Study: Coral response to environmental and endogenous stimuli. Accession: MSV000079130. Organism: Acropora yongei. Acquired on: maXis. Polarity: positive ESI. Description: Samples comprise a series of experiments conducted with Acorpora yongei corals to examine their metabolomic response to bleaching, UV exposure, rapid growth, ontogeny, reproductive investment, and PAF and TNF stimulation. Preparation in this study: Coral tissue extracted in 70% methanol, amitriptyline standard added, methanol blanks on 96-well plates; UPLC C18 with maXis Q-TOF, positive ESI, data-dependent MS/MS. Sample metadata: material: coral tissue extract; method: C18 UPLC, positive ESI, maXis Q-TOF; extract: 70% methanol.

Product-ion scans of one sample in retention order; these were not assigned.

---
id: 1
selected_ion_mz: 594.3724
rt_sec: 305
mass: [104.1079, 105.1057, 109.1034, 132.1001, 137.0520, 184.0708, 194.0896, 221.1510, 232.2187, 259.2020, 305.2081, 320.0011, 329.0967, 351.1746, 379.2434, 381.1189, 411.2709, 412.2781, 449.2519, 511.8171, 576.3465, 592.3442]
rel_int: [100, 22, 22, 58, 22, 30, 22, 23, 28, 29, 41, 23, 25, 26, 81, 23, 28, 30, 23, 26, 58, 33]

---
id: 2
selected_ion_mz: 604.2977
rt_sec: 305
mass: [95.0835, 107.0942, 145.1024, 151.1135, 155.1026, 158.9607, 184.0722, 187.1520, 189.1256, 224.1311, 263.1645, 379.0626, 383.2497, 401.2628, 419.2755, 421.2895, 455.0876, 511.1825, 547.2258, 584.3350, 596.9957, 602.3174]
rel_int: [22, 26, 20, 42, 36, 20, 100, 22, 37, 24, 20, 25, 21, 28, 20, 34, 23, 21, 21, 24, 20, 21]

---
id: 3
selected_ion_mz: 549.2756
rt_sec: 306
mass: [97.0635, 166.0562, 185.0451, 208.0994, 225.0747, 234.0326, 239.0923, 249.1131, 251.1243, 256.0460, 291.1653, 293.0598, 297.1315, 312.1307, 334.6617, 345.2141, 349.8256, 358.1178, 411.8517, 429.2696, 431.3296, 547.2495]
rel_int: [27, 30, 28, 28, 26, 35, 30, 27, 25, 29, 26, 26, 29, 28, 28, 26, 25, 56, 28, 33, 37, 100]

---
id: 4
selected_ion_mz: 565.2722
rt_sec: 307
mass: [157.1018, 182.9907, 219.0996, 220.0041, 236.1534, 240.0934, 264.1046, 267.2088, 279.1317, 282.1355, 288.1643, 292.0761, 307.1422, 365.2419, 377.1429, 432.4670, 439.1572, 440.1605, 440.2659, 449.2305, 457.2551, 546.2576]
rel_int: [19, 19, 21, 18, 20, 22, 20, 20, 22, 19, 21, 21, 19, 21, 20, 23, 100, 33, 21, 19, 21, 19]

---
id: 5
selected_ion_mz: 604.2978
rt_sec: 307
mass: [100.0766, 104.1086, 119.0902, 151.1134, 162.1303, 169.1014, 173.0203, 184.0730, 185.0830, 223.1353, 227.1366, 265.0758, 266.1916, 281.9517, 302.0677, 341.1734, 349.2303, 382.8496, 386.6869, 393.3487, 401.1842, 417.2733]
rel_int: [12, 12, 13, 15, 12, 13, 21, 100, 20, 13, 12, 13, 12, 18, 11, 12, 12, 11, 13, 13, 12, 11]

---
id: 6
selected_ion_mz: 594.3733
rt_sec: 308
mass: [104.1056, 132.1161, 144.0806, 146.0798, 154.0586, 176.1084, 205.1218, 272.9292, 290.1376, 306.8671, 313.9708, 351.2083, 359.4123, 361.2180, 419.2804, 431.8441, 531.1083, 576.3498, 591.3010, 592.2886, 592.3598, 594.3652]
rel_int: [64, 14, 14, 13, 14, 14, 15, 15, 13, 18, 15, 15, 14, 18, 14, 15, 14, 16, 18, 14, 19, 100]

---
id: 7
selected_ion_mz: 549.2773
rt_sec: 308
mass: [104.1070, 132.1015, 163.1101, 178.1123, 184.0342, 194.0343, 197.1320, 225.0989, 237.0260, 246.1290, 250.1196, 252.1380, 326.9667, 360.2240, 426.2777, 443.2487, 447.4907, 493.3254, 534.3419, 535.3441, 547.2554, 549.2720]
rel_int: [76, 80, 10, 10, 12, 10, 10, 10, 11, 11, 14, 10, 10, 10, 13, 13, 10, 10, 100, 20, 13, 42]

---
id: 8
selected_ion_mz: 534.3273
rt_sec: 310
mass: [151.0330, 152.9960, 159.1241, 165.0503, 184.0718, 199.0650, 219.1376, 255.1461, 265.1380, 265.9033, 314.1370, 318.1425, 323.2245, 327.1291, 349.0675, 367.1736, 393.2391, 395.2069, 447.2723, 454.8252, 475.1915, 497.1259]
rel_int: [10, 11, 13, 10, 100, 13, 10, 11, 11, 13, 10, 11, 10, 10, 13, 13, 10, 12, 11, 13, 10, 12]

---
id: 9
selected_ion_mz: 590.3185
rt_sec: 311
mass: [123.0824, 131.0910, 135.0719, 137.0590, 145.1000, 170.0526, 175.1487, 184.0712, 198.0859, 215.1227, 307.1459, 368.8184, 373.1730, 388.2934, 406.3078, 407.8272, 427.8651, 470.0595, 487.3364, 493.4755, 510.8317, 513.6739]
rel_int: [19, 19, 18, 21, 22, 21, 17, 100, 21, 19, 17, 21, 20, 19, 20, 21, 19, 17, 17, 25, 18, 20]

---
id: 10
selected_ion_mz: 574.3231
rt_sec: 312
mass: [123.0427, 161.1007, 184.0750, 195.0557, 204.0400, 219.1313, 255.1521, 269.0633, 277.2200, 279.1651, 363.1722, 364.1324, 373.1960, 388.1562, 444.2422, 445.5392, 450.8394, 462.7488, 489.2796, 493.1970, 513.2386, 515.2650]
rel_int: [9, 7, 100, 7, 8, 8, 7, 9, 7, 10, 7, 10, 7, 9, 7, 11, 7, 8, 7, 7, 12, 8]

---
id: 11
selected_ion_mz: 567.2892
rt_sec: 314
mass: [104.1062, 167.0735, 168.0679, 169.0497, 185.0414, 239.0894, 259.0752, 265.0695, 275.0740, 283.1193, 347.1769, 358.1228, 383.1979, 387.9366, 401.2427, 424.0616, 441.1731, 441.2355, 442.2400, 443.2530, 453.2639, 565.3225]
rel_int: [16, 17, 17, 18, 32, 16, 18, 16, 17, 17, 18, 23, 19, 17, 16, 17, 50, 17, 100, 62, 16, 17]

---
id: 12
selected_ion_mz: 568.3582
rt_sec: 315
mass: [104.1069, 132.1016, 186.0508, 259.0768, 283.1559, 293.1824, 331.0919, 334.1193, 345.0698, 357.1102, 358.0970, 373.9534, 399.0527, 403.1620, 403.2500, 430.4743, 442.1803, 442.2429, 443.2445, 444.2481, 452.2556, 550.3313]
rel_int: [17, 13, 3, 3, 3, 3, 3, 3, 3, 3, 4, 3, 3, 4, 3, 3, 3, 100, 32, 10, 3, 4]

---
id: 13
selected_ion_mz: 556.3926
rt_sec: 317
mass: [121.1011, 184.0722, 201.0378, 228.0555, 236.1486, 269.1253, 289.1180, 309.1057, 322.8412, 371.7057, 374.2232, 376.2302, 377.1277, 377.9746, 433.2456, 452.2603, 480.1884, 520.3623, 538.3824, 539.3754, 553.3023, 553.3663]
rel_int: [15, 66, 30, 14, 100, 15, 14, 14, 14, 17, 15, 16, 15, 14, 14, 14, 14, 16, 30, 30, 23, 16]

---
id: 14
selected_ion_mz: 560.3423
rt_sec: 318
mass: [104.1064, 153.0870, 163.0721, 178.1055, 184.0740, 195.1393, 216.1896, 253.0491, 278.1853, 303.1865, 324.1051, 333.4110, 349.1640, 355.1505, 358.0179, 362.1039, 370.8817, 372.6506, 381.2709, 461.2520, 521.2437, 522.3029]
rel_int: [21, 24, 15, 16, 100, 15, 18, 17, 21, 16, 20, 18, 18, 15, 15, 15, 19, 16, 22, 15, 16, 17]

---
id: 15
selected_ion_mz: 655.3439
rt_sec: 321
mass: [97.0636, 115.0373, 127.0391, 129.0561, 133.0990, 143.0841, 145.0508, 145.1000, 147.1196, 155.0684, 159.1178, 171.1203, 173.1309, 175.1508, 183.0626, 187.1473, 201.0753, 216.1853, 229.1979, 239.1811, 331.2292, 332.2300]
rel_int: [28, 28, 58, 33, 31, 39, 74, 40, 29, 29, 35, 25, 31, 40, 29, 36, 28, 26, 31, 31, 100, 46]

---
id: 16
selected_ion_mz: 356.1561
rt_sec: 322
mass: [98.9729, 131.0006, 141.0510, 147.0330, 156.0372, 158.9971, 177.0060, 182.0317, 191.0371, 194.0943, 203.0214, 209.0511, 219.0177, 219.0525, 228.0578, 237.0678, 275.1229, 293.0522, 313.1465, 314.1497, 347.1521, 356.1519]
rel_int: [25, 81, 17, 58, 73, 22, 20, 33, 18, 35, 20, 33, 20, 29, 61, 37, 100, 30, 38, 24, 17, 28]

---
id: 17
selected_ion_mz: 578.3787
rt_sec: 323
mass: [104.1062, 105.1096, 106.1079, 119.0903, 132.1020, 133.1039, 178.1085, 184.0727, 231.0965, 252.1377, 291.2029, 309.1408, 346.1862, 349.2158, 400.1991, 401.2548, 414.3965, 430.8094, 560.3604, 561.3604, 562.3693, 576.3452]
rel_int: [100, 6, 5, 5, 42, 5, 10, 9, 5, 7, 5, 5, 6, 4, 5, 6, 5, 7, 87, 28, 14, 9]

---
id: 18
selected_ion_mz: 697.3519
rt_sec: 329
mass: [107.0510, 115.0742, 129.1025, 161.1032, 183.1174, 197.1180, 237.1026, 295.1180, 322.1016, 358.1381, 359.2123, 368.8949, 371.1842, 371.2226, 376.2549, 391.2441, 449.0833, 521.2750, 535.2873, 565.1071, 677.3268, 695.3228]
rel_int: [19, 15, 15, 16, 16, 15, 18, 17, 16, 14, 15, 14, 14, 14, 14, 20, 15, 18, 14, 17, 17, 100]

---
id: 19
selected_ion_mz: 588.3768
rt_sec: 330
mass: [104.1072, 125.0021, 125.0931, 133.0997, 161.1309, 173.0972, 184.0742, 184.1196, 185.0759, 186.0731, 252.1882, 258.1157, 289.2148, 331.2643, 337.1213, 349.2797, 387.2905, 405.2972, 406.2996, 465.2948, 503.2824, 570.3688]
rel_int: [4, 2, 2, 4, 2, 3, 100, 2, 13, 4, 2, 3, 4, 3, 3, 2, 2, 22, 4, 2, 3, 4]

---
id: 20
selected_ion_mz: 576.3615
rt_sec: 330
mass: [104.1064, 105.1097, 132.1036, 133.1062, 135.0001, 171.0869, 171.1078, 184.0727, 217.1266, 225.0747, 227.1396, 234.1435, 249.1508, 299.1520, 309.1439, 333.0471, 367.1956, 388.2342, 431.2262, 451.2321, 463.2322, 560.3597]
rel_int: [100, 24, 45, 15, 17, 13, 12, 42, 14, 15, 13, 18, 13, 13, 13, 14, 17, 13, 13, 19, 16, 21]

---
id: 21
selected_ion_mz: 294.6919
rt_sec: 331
mass: [91.0537, 98.9786, 123.0845, 125.0997, 133.1010, 134.1021, 145.0999, 147.0299, 158.9306, 161.1359, 175.1139, 177.1225, 179.1415, 184.0740, 193.1618, 196.9837, 199.1459, 206.1648, 213.9536, 247.2101, 250.1161, 275.2066]
rel_int: [12, 16, 12, 12, 12, 13, 12, 15, 12, 14, 12, 12, 28, 100, 13, 12, 14, 14, 14, 12, 13, 13]

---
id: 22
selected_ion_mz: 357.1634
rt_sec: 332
mass: [105.0703, 119.0847, 131.0012, 147.0279, 156.0374, 158.9939, 161.1340, 191.0301, 195.1025, 201.0069, 204.1035, 217.0376, 219.0511, 228.0589, 237.0620, 267.1205, 276.1298, 277.1349, 293.0558, 311.0646, 312.0658, 315.1617]
rel_int: [24, 25, 24, 45, 27, 28, 28, 34, 95, 29, 36, 30, 50, 75, 34, 24, 100, 30, 97, 42, 28, 40]

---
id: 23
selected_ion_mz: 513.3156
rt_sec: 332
mass: [105.0692, 119.0871, 122.1018, 123.1165, 131.0818, 133.1014, 147.1145, 149.1344, 161.1337, 171.1176, 173.1335, 184.0739, 199.1551, 204.0372, 217.1971, 241.1994, 242.1951, 259.2076, 265.1213, 276.1342, 414.1735, 420.9445]
rel_int: [25, 11, 11, 14, 16, 17, 11, 16, 13, 23, 35, 100, 13, 12, 10, 22, 13, 30, 11, 11, 11, 13]

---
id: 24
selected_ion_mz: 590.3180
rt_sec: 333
mass: [106.0487, 133.1037, 135.1194, 149.1326, 151.1086, 173.0184, 175.1507, 184.0734, 201.1610, 233.1902, 242.0477, 331.2646, 332.2687, 387.2898, 388.2866, 405.3012, 406.3005, 418.2928, 468.2568, 485.2698, 503.2752, 504.2877]
rel_int: [24, 14, 14, 17, 13, 20, 14, 95, 14, 14, 12, 30, 19, 100, 26, 61, 19, 23, 45, 26, 34, 14]

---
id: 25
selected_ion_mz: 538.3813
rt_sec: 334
mass: [105.0690, 111.0809, 119.0863, 124.1201, 159.1189, 177.0922, 191.1013, 234.1546, 236.1475, 241.0165, 292.9067, 319.0265, 337.2225, 359.3292, 378.2635, 400.8641, 405.1852, 504.3636, 520.3648, 521.3547, 522.3817, 536.3601]
rel_int: [17, 37, 21, 20, 17, 18, 19, 17, 100, 19, 17, 17, 21, 18, 17, 18, 19, 17, 69, 24, 47, 34]

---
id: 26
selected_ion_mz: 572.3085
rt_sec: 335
mass: [105.0688, 107.0839, 109.1034, 117.0695, 119.0851, 131.0864, 133.1038, 145.0992, 157.1029, 171.1153, 173.1357, 189.1623, 195.0696, 198.1335, 242.0481, 295.2371, 296.2425, 297.2552, 313.2498, 387.2908, 388.2929, 389.3019]
rel_int: [12, 21, 16, 21, 23, 31, 10, 23, 12, 37, 11, 17, 10, 11, 10, 21, 12, 23, 20, 100, 16, 11]

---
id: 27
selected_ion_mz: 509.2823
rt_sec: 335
mass: [111.1166, 123.0405, 123.0758, 132.1030, 134.0607, 144.1069, 149.0898, 155.0706, 166.0820, 218.1309, 259.0772, 273.8867, 287.1486, 293.1487, 295.1146, 317.1985, 332.8695, 349.2046, 370.8929, 413.2669, 451.3128, 489.2802]
rel_int: [73, 66, 100, 76, 62, 65, 71, 66, 76, 77, 70, 78, 85, 62, 66, 74, 77, 70, 63, 67, 66, 77]

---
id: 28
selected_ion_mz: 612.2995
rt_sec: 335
mass: [119.0859, 120.9657, 151.1209, 157.0720, 159.0411, 185.1157, 190.0738, 207.9985, 337.0947, 355.1915, 361.9142, 373.1768, 387.2915, 396.7111, 404.1982, 414.2587, 429.8144, 438.8810, 475.0390, 489.2626, 507.2404, 552.0363]
rel_int: [13, 12, 13, 12, 11, 13, 16, 100, 12, 18, 12, 15, 17, 13, 15, 12, 13, 12, 14, 15, 16, 12]

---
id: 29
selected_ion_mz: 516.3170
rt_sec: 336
mass: [104.1059, 105.1117, 106.1139, 112.1214, 125.0005, 156.0408, 158.9655, 177.0919, 184.0731, 186.0860, 210.0532, 258.1039, 276.1172, 293.0528, 322.9159, 326.1677, 333.1122, 362.2772, 380.2098, 425.0082, 428.0167, 430.3792]
rel_int: [57, 14, 13, 14, 14, 15, 17, 12, 100, 15, 18, 18, 13, 14, 14, 12, 13, 12, 12, 13, 15, 15]

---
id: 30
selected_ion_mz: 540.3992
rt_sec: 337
mass: [111.0429, 123.0756, 130.0719, 130.0878, 139.0769, 236.1484, 237.1551, 238.1499, 249.2008, 251.1209, 287.2480, 361.2728, 379.2844, 396.8451, 427.2501, 453.1826, 504.3697, 505.3721, 520.3622, 521.3751, 522.3767, 523.3771]
rel_int: [7, 6, 9, 7, 8, 100, 15, 13, 9, 7, 11, 8, 10, 7, 7, 7, 16, 16, 9, 7, 71, 30]

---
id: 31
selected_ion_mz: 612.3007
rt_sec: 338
mass: [95.0873, 120.9652, 159.1186, 163.1097, 171.1128, 184.0744, 193.1284, 207.9991, 335.2076, 387.2906, 390.9285, 411.2174, 414.1728, 421.2214, 425.2613, 426.2696, 451.1682, 507.2447, 508.2463, 509.2641, 594.2736, 595.2911]
rel_int: [14, 55, 15, 14, 15, 15, 14, 100, 15, 42, 14, 14, 13, 14, 34, 21, 14, 30, 28, 16, 35, 24]

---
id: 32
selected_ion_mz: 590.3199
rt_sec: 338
mass: [105.0740, 107.0471, 131.0875, 139.1109, 145.1013, 157.1000, 161.1321, 173.0205, 175.1486, 184.0721, 191.1442, 217.1522, 230.2059, 260.0588, 295.2431, 313.2489, 387.2899, 388.2958, 389.2905, 403.2779, 404.2828, 504.2818]
rel_int: [47, 20, 30, 26, 28, 29, 22, 34, 22, 84, 19, 24, 20, 23, 28, 33, 100, 39, 21, 39, 22, 19]

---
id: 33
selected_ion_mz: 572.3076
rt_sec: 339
mass: [106.0517, 111.1124, 119.0822, 136.1148, 143.0855, 145.1024, 157.1011, 171.1163, 173.0192, 189.1229, 209.1143, 211.1461, 215.1812, 271.2419, 295.2340, 313.2510, 367.0930, 369.2747, 387.2881, 388.2911, 393.3096, 437.1953]
rel_int: [32, 21, 29, 20, 33, 29, 30, 20, 48, 32, 27, 29, 36, 34, 20, 48, 23, 34, 100, 36, 22, 38]

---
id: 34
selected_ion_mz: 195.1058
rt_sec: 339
mass: [87.0499, 93.0319, 95.0461, 100.9547, 110.9744, 121.0278, 121.1493, 122.0341, 122.8904, 122.9897, 123.0295, 128.0104, 129.9541, 134.9424, 138.9575, 139.0373, 141.0462, 141.9458, 149.0599, 155.0582, 156.9612, 174.9720]
rel_int: [5, 11, 30, 11, 12, 100, 7, 20, 9, 5, 13, 11, 6, 12, 13, 12, 4, 13, 9, 15, 23, 11]

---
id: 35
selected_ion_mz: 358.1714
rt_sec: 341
mass: [107.0855, 127.0376, 131.0015, 143.0004, 147.0303, 152.0240, 156.0350, 158.9979, 162.0807, 170.9973, 182.0344, 191.0215, 219.0126, 219.0483, 228.0560, 237.0613, 261.0247, 277.1389, 278.1361, 293.0531, 311.0696, 335.1897]
rel_int: [23, 25, 20, 20, 36, 17, 100, 31, 18, 25, 37, 31, 17, 21, 55, 30, 18, 87, 17, 17, 29, 17]

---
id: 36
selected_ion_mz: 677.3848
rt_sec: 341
mass: [109.1013, 121.1002, 135.1194, 137.1318, 147.1183, 151.1496, 159.1152, 163.0619, 163.1496, 164.1487, 177.1635, 217.2012, 233.2224, 243.2099, 244.2168, 261.2210, 279.2351, 335.2574, 353.2682, 437.1931, 438.1934, 675.3527]
rel_int: [11, 13, 16, 18, 12, 16, 12, 19, 23, 11, 25, 12, 18, 68, 23, 82, 11, 31, 51, 36, 11, 100]

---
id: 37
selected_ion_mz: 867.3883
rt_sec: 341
mass: [311.0576, 314.2034, 339.1951, 348.1379, 358.1688, 372.2238, 432.2396, 437.1880, 438.1919, 449.2526, 450.2901, 451.2746, 452.2795, 453.1657, 454.1740, 454.2197, 454.2815, 455.1759, 457.2467, 511.2589, 533.2751, 613.2917]
rel_int: [13, 12, 15, 12, 17, 12, 14, 29, 14, 17, 20, 13, 17, 100, 74, 14, 14, 28, 20, 13, 72, 16]

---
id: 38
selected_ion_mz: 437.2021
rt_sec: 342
mass: [121.1077, 123.1244, 131.0044, 147.0773, 156.0386, 173.0136, 193.1261, 197.0482, 203.0010, 207.1062, 210.0766, 211.0585, 223.1028, 226.0793, 243.0725, 247.0446, 295.0463, 307.7323, 335.1428, 357.2161, 375.2273, 435.2744]
rel_int: [44, 50, 45, 43, 50, 41, 44, 50, 47, 47, 43, 43, 41, 53, 47, 53, 46, 55, 47, 50, 41, 100]

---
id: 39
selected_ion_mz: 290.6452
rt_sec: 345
mass: [104.1073, 112.9927, 124.9988, 136.9264, 139.0022, 153.0230, 158.0350, 162.9480, 166.0629, 167.0437, 180.9588, 181.0257, 184.0735, 192.9592, 193.0488, 228.9811, 236.9843, 240.0994, 255.0019, 263.1002, 263.1454, 285.1229]
rel_int: [13, 13, 30, 11, 13, 9, 11, 9, 30, 9, 14, 28, 100, 15, 10, 16, 14, 62, 17, 9, 10, 12]

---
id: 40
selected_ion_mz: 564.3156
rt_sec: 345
mass: [117.0662, 144.1190, 146.9815, 147.1161, 147.9848, 149.9880, 164.0801, 164.9895, 171.1185, 173.1290, 193.1456, 199.1435, 264.0566, 358.1875, 359.2613, 360.2628, 381.2397, 382.2465, 383.2491, 505.2331, 506.2289, 507.2414]
rel_int: [7, 6, 100, 5, 8, 5, 5, 7, 10, 7, 6, 11, 6, 7, 47, 9, 39, 13, 6, 68, 15, 8]

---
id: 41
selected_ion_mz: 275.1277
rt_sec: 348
mass: [91.0541, 97.0263, 98.9744, 105.0692, 110.0111, 112.9900, 118.0278, 119.0849, 124.9916, 131.0021, 143.0006, 147.0310, 149.0122, 156.0365, 158.9977, 167.0228, 173.0190, 191.0235, 207.0674, 215.0222, 233.0341, 253.1090]
rel_int: [19, 12, 8, 26, 8, 21, 9, 18, 12, 100, 9, 43, 49, 90, 16, 16, 8, 19, 8, 8, 12, 8]

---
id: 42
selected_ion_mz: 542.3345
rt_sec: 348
mass: [98.8837, 104.1065, 124.9986, 146.9784, 169.0886, 184.0738, 185.0779, 186.0817, 226.1092, 237.0904, 258.1083, 275.0077, 289.1046, 293.0533, 345.8952, 361.2331, 380.3890, 481.2285, 485.2081, 524.3054, 525.3301, 539.3754]
rel_int: [2, 16, 4, 3, 2, 100, 10, 2, 2, 2, 3, 2, 2, 2, 2, 2, 2, 4, 2, 6, 3, 2]

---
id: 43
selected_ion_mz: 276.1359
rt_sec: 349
mass: [91.0515, 97.0286, 103.0228, 112.9912, 119.0207, 119.0847, 131.0013, 131.0872, 138.0254, 140.9854, 143.0022, 147.0315, 149.0142, 156.0363, 157.0360, 158.9972, 161.1371, 167.0245, 177.0066, 191.0245, 227.0251, 233.0332]
rel_int: [14, 10, 11, 9, 10, 15, 83, 9, 11, 11, 8, 28, 17, 100, 10, 22, 10, 8, 13, 21, 8, 16]

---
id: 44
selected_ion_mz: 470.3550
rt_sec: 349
mass: [99.0778, 103.0390, 107.0161, 119.0903, 125.0977, 135.1136, 144.1018, 149.0948, 165.0144, 191.1483, 193.1483, 199.0929, 209.9758, 232.1401, 236.1490, 237.1525, 254.1329, 284.0982, 287.1927, 309.2428, 310.2512, 452.3368]
rel_int: [10, 10, 10, 11, 10, 23, 10, 10, 10, 10, 10, 11, 12, 10, 100, 22, 13, 12, 10, 14, 12, 17]

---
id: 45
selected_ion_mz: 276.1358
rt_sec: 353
mass: [91.0539, 97.0280, 112.9914, 119.0854, 120.0887, 131.0009, 147.0293, 149.0137, 156.0380, 158.9951, 161.1353, 177.0095, 185.0110, 189.0082, 191.0254, 203.0234, 205.0365, 209.0110, 211.9879, 217.0382, 219.0187, 227.0298]
rel_int: [14, 12, 12, 13, 14, 100, 16, 26, 16, 14, 13, 13, 14, 11, 12, 13, 13, 15, 13, 27, 13, 11]

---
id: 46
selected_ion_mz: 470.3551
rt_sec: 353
mass: [105.0692, 109.1036, 131.0137, 135.0027, 200.1193, 202.9927, 214.0065, 236.1506, 237.1513, 238.1552, 239.1575, 244.0916, 287.0276, 290.8943, 291.0132, 301.1214, 333.1725, 368.2039, 427.2443, 452.3378, 453.3361, 468.2369]
rel_int: [8, 8, 7, 7, 8, 7, 7, 100, 19, 7, 8, 11, 7, 8, 7, 7, 7, 8, 8, 20, 7, 7]

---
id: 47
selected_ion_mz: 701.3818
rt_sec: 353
mass: [99.0423, 175.1512, 197.0763, 267.1281, 269.2270, 298.0420, 312.0663, 316.1295, 351.8057, 359.2807, 360.6702, 368.1963, 371.2078, 401.1836, 407.2413, 451.2501, 473.0335, 486.2131, 495.2285, 665.2878, 685.3328, 701.3719]
rel_int: [8, 8, 7, 11, 8, 7, 7, 8, 10, 8, 7, 7, 8, 8, 12, 7, 8, 8, 8, 9, 8, 100]

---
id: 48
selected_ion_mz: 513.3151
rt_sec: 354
mass: [91.0583, 104.1085, 107.0873, 110.1037, 111.0811, 119.0863, 121.1020, 133.0988, 135.1168, 147.1182, 161.1350, 171.1139, 173.1328, 175.1123, 185.1283, 231.2140, 241.1966, 242.1986, 259.2075, 277.2138, 351.2610, 511.2876]
rel_int: [12, 18, 19, 14, 12, 27, 12, 25, 34, 25, 40, 13, 17, 15, 14, 15, 23, 14, 32, 18, 22, 100]

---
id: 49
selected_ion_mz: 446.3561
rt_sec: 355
mass: [113.0570, 162.1134, 163.1150, 164.9527, 190.0544, 195.1362, 195.9766, 200.1484, 215.0554, 217.0386, 234.9835, 236.1496, 237.1504, 277.1734, 318.8805, 342.2808, 362.2661, 365.9230, 383.1806, 389.1956, 403.2820, 428.3375]
rel_int: [3, 3, 3, 3, 3, 3, 3, 3, 4, 3, 4, 100, 17, 3, 3, 3, 3, 3, 3, 5, 3, 10]

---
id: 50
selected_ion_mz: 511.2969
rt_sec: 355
mass: [86.0925, 104.1072, 104.9935, 107.0694, 121.1019, 132.0999, 135.0417, 145.1049, 147.1156, 149.0240, 149.1334, 161.1006, 173.1279, 175.1526, 183.1172, 205.0360, 224.9165, 259.2077, 264.1240, 354.0294, 362.2320, 386.1588]
rel_int: [56, 55, 53, 55, 59, 86, 55, 51, 53, 66, 84, 49, 49, 100, 54, 67, 60, 66, 54, 55, 52, 54]

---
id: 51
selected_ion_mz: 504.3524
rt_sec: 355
mass: [104.1064, 105.1077, 119.0880, 122.1039, 177.1609, 183.9044, 184.0706, 195.0047, 256.0374, 281.9483, 293.0564, 297.1109, 307.9728, 312.9768, 317.0033, 322.8947, 349.2728, 373.0458, 417.1961, 437.0605, 445.2354, 504.3483]
rel_int: [100, 34, 15, 22, 17, 17, 50, 19, 17, 22, 16, 17, 19, 19, 22, 16, 23, 17, 17, 17, 18, 30]

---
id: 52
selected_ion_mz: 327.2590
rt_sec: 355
mass: [91.0556, 95.0846, 109.0638, 109.1041, 110.0679, 110.1055, 111.0850, 121.0976, 133.1014, 137.0263, 137.0597, 138.0603, 149.0945, 160.0892, 161.0966, 161.1334, 175.1168, 176.1135, 179.1079, 213.1618, 253.0676, 265.8961]
rel_int: [10, 11, 23, 10, 13, 11, 12, 10, 10, 10, 100, 27, 20, 10, 10, 10, 11, 17, 13, 11, 10, 10]

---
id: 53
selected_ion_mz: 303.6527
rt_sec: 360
mass: [91.0576, 104.1038, 112.9905, 117.0704, 123.0770, 124.9987, 150.0415, 158.0338, 166.0636, 167.0478, 176.0394, 178.0496, 181.0261, 184.0734, 206.1663, 212.2659, 233.0718, 240.0998, 241.1001, 246.0571, 254.9953, 265.1040]
rel_int: [19, 28, 16, 18, 17, 58, 19, 16, 22, 17, 17, 18, 63, 96, 17, 19, 27, 100, 29, 17, 17, 19]

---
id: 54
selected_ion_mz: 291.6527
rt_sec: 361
mass: [104.1041, 106.9892, 110.9761, 112.9877, 124.9970, 130.0199, 131.0841, 163.0135, 166.0657, 168.1376, 178.0469, 181.0303, 184.0728, 197.0146, 213.9247, 228.9711, 240.1011, 253.1055, 254.9915, 258.0335, 265.1376, 271.1304]
rel_int: [58, 39, 43, 36, 31, 30, 34, 33, 47, 39, 30, 31, 100, 31, 35, 49, 69, 37, 33, 32, 34, 38]

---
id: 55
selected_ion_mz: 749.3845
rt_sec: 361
mass: [104.1094, 148.1242, 337.1569, 347.1696, 353.2401, 365.2232, 371.1459, 382.1649, 391.0080, 401.2349, 409.2432, 417.2534, 419.2681, 439.3106, 455.5549, 469.2014, 531.2000, 532.1912, 537.5670, 591.3251, 654.3065, 657.2982]
rel_int: [100, 77, 88, 75, 75, 86, 94, 97, 77, 80, 95, 83, 85, 77, 77, 98, 92, 82, 85, 97, 75, 88]

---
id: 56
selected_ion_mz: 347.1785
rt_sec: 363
mass: [147.0327, 151.1284, 155.1054, 156.0353, 182.0296, 200.0573, 208.1142, 228.0587, 229.1359, 237.9309, 266.1436, 275.1169, 275.1565, 293.0561, 303.2656, 311.0629, 331.2234, 331.2590, 338.1664, 345.1260, 345.1990, 347.1748]
rel_int: [100, 28, 29, 52, 31, 38, 28, 92, 30, 29, 55, 30, 30, 63, 35, 29, 46, 42, 33, 33, 32, 34]

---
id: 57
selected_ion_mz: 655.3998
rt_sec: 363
mass: [99.0838, 111.1125, 123.1226, 145.0522, 146.0510, 146.9809, 163.0589, 195.1032, 239.2379, 240.2431, 249.1073, 295.1559, 313.2727, 314.2782, 315.2856, 317.1696, 331.2869, 337.1064, 360.1260, 403.2229, 518.1224, 538.2968]
rel_int: [13, 13, 12, 12, 10, 9, 11, 9, 50, 12, 10, 12, 100, 17, 11, 9, 24, 9, 13, 15, 10, 11]

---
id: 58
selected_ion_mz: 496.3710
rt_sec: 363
mass: [136.0522, 144.0990, 153.0945, 159.0663, 162.1458, 163.1102, 167.1457, 180.0790, 193.1180, 220.1078, 221.1188, 236.1498, 237.0416, 237.1543, 238.1571, 257.2612, 265.0699, 269.0963, 403.1510, 447.2385, 478.3512, 479.3584]
rel_int: [10, 9, 9, 9, 9, 10, 8, 10, 9, 10, 11, 100, 8, 24, 10, 9, 10, 8, 9, 9, 38, 17]

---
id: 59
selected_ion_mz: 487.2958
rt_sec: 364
mass: [73.9180, 104.1074, 123.0793, 123.1201, 175.1485, 199.0817, 201.0400, 223.0584, 235.2037, 236.1462, 239.0743, 261.0705, 270.8293, 295.1047, 312.9106, 332.8771, 351.1937, 373.2119, 392.1978, 443.2869, 485.3638, 487.2896]
rel_int: [13, 14, 13, 13, 13, 13, 11, 17, 12, 13, 12, 13, 13, 14, 11, 15, 12, 12, 13, 12, 12, 100]

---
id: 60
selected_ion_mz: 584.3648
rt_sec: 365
mass: [104.1062, 159.0217, 249.0981, 265.1089, 267.0469, 282.7449, 322.6560, 329.2419, 345.2007, 350.1691, 367.1920, 395.6779, 425.2633, 481.3152, 482.2551, 497.3301, 525.2819, 526.2823, 527.2969, 531.2418, 554.7808, 562.3837]
rel_int: [9, 5, 5, 6, 5, 5, 5, 5, 7, 7, 10, 5, 5, 5, 7, 5, 100, 31, 10, 6, 7, 6]

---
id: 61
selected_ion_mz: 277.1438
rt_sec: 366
mass: [101.0267, 109.0245, 112.9944, 120.0173, 127.0350, 128.0239, 131.0013, 133.0322, 133.0993, 136.9333, 140.0223, 147.0304, 149.0114, 156.0358, 165.0412, 171.0091, 191.0230, 193.1316, 194.9363, 201.0605, 217.0357, 233.0305]
rel_int: [19, 17, 14, 14, 27, 15, 84, 15, 15, 16, 16, 39, 24, 100, 16, 16, 39, 15, 15, 17, 24, 23]

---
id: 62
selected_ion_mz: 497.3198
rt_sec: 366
mass: [101.0232, 104.1084, 107.0841, 127.0373, 135.0789, 145.1024, 149.1458, 159.1254, 161.0957, 163.1480, 173.1359, 177.1320, 177.1850, 184.0750, 200.1304, 236.1488, 237.1532, 263.1970, 409.2151, 434.3787, 461.2775, 478.3509]
rel_int: [9, 7, 10, 17, 7, 24, 7, 7, 11, 7, 9, 7, 7, 53, 8, 100, 15, 7, 7, 8, 7, 24]

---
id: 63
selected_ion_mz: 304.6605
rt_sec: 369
mass: [107.0845, 112.9936, 114.1006, 119.0825, 124.9992, 145.1035, 149.0314, 156.0261, 158.0587, 162.9463, 166.0588, 181.0284, 184.0762, 192.9554, 192.9766, 210.0332, 222.0961, 227.1426, 240.1003, 260.1673, 261.1151, 279.1284]
rel_int: [23, 30, 22, 22, 25, 22, 25, 22, 22, 50, 39, 32, 100, 30, 22, 21, 28, 21, 69, 21, 22, 36]
